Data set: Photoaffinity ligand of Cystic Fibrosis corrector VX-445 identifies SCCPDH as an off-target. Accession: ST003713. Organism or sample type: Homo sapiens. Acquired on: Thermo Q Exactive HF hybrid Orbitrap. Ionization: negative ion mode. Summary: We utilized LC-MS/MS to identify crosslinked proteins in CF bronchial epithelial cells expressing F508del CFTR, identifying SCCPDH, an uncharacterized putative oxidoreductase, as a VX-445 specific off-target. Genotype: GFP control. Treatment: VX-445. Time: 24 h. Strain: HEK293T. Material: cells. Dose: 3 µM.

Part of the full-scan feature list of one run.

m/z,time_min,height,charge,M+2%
191.019,8.30,1.8e5,1,-
302.052,8.30,1.5e5,-,-
351.070,8.30,1.3e5,-,-
76.521,8.30,6.0e4,-,-
211.006,8.30,3.3e4,-,-
390.870,8.30,3.1e4,-,-
360.997,8.30,2.2e4,-,-
308.081,8.31,2.0e5,-,-
128.035,8.31,1.4e5,-,-
359.996,8.31,4.0e4,-,-
367.003,8.31,3.6e4,-,-
188.981,8.31,3.4e4,-,-
120.993,8.31,2.8e4,-,-
115.003,8.31,2.7e4,-,-
657.126,8.31,2.6e4,-,-
302.991,8.31,2.5e4,-,-
333.018,8.31,2.2e4,-,-
153.000,8.31,7.9e4,-,-
94.995,8.31,5.6e4,-,-
700.157,8.31,5.3e4,1,-
285.000,8.31,4.7e4,-,-
110.984,8.31,4.3e4,-,-
655.135,8.31,3.4e4,-,-
431.016,8.31,3.3e4,-,-
319.002,8.31,3.0e4,-,-
217.013,8.31,2.9e4,-,-
415.021,8.31,2.3e4,-,-
142.992,8.31,2.3e4,-,-
283.005,8.31,2.2e4,-,-
982.208,8.31,2.1e4,-,-
513.019,8.31,2.1e4,-,-
321.066,8.31,6.6e4,-,-
118.050,8.31,6.2e4,-,-
697.105,8.31,5.3e4,-,-
185.006,8.31,3.2e4,-,-
396.046,8.31,2.7e4,-,-
273.092,8.31,2.7e4,-,-
218.988,8.31,2.5e4,-,-
366.109,8.31,2.3e4,-,-
270.985,8.31,2.3e4,-,-
390.029,8.31,2.2e4,-,-
166.974,8.31,2.2e4,-,-
146.045,8.32,1.8e5,-,-
394.076,8.32,1.5e5,-,-
404.053,8.32,1.2e5,-,-
87.009,8.32,1.1e5,-,-
167.997,8.32,8.4e4,-,-
175.072,8.32,7.9e4,-,-
249.055,8.32,5.9e4,-,-
168.981,8.32,4.9e4,-,-
291.049,8.32,4.1e4,-,-
311.000,8.32,3.5e4,-,-
102.056,8.32,2.8e4,-,-
331.022,8.32,2.7e4,-,-
417.000,8.32,2.5e4,-,-
362.876,8.32,2.2e4,-,-
377.008,8.32,2.2e4,-,-
96.960,8.32,4.2e4,-,-
128.996,8.32,2.7e4,-,-
129.019,8.32,2.4e4,-,-
249.019,8.32,2.4e4,-,-
328.990,8.32,2.3e4,-,-
240.051,8.32,2.1e4,-,-
133.013,8.33,2.1e5,-,-
217.029,8.33,1.3e5,-,-
135.029,8.33,8.3e4,-,-
367.105,8.33,7.8e4,1,-
675.123,8.33,7.2e4,1,-
125.024,8.33,6.6e4,-,-
652.212,8.33,4.9e4,-,-
334.997,8.33,3.5e4,-,-
299.016,8.33,3.1e4,-,-
275.054,8.33,2.7e4,-,-
487.020,8.33,2.6e4,-,-
277.033,8.33,1.5e5,-,-
170.990,8.33,1.1e5,-,-
278.981,8.33,6.2e4,-,-
242.052,8.33,5.8e4,-,-
395.068,8.33,5.2e4,-,-
170.987,8.33,4.9e4,-,-
317.007,8.33,4.3e4,-,-
201.001,8.33,3.4e4,-,-
247.093,8.33,3.0e4,-,-
141.019,8.33,2.9e4,-,-
481.013,8.33,2.7e4,-,-
223.000,8.33,2.7e4,-,-
277.973,8.33,2.5e4,-,-
395.077,8.33,2.3e4,-,-
159.077,8.33,2.2e4,-,-
418.183,8.34,1.8e5,-,-
114.055,8.34,8.6e4,-,-
572.258,8.34,4.5e4,1,-
267.010,8.34,4.5e4,-,-
146.987,8.34,3.5e4,-,-
227.068,8.34,2.5e4,-,-
186.998,8.34,2.5e4,-,-
265.014,8.34,2.3e4,-,-
152.996,8.34,2.3e4,-,-
497.024,8.34,2.1e4,-,-
486.984,8.34,2.1e4,-,-
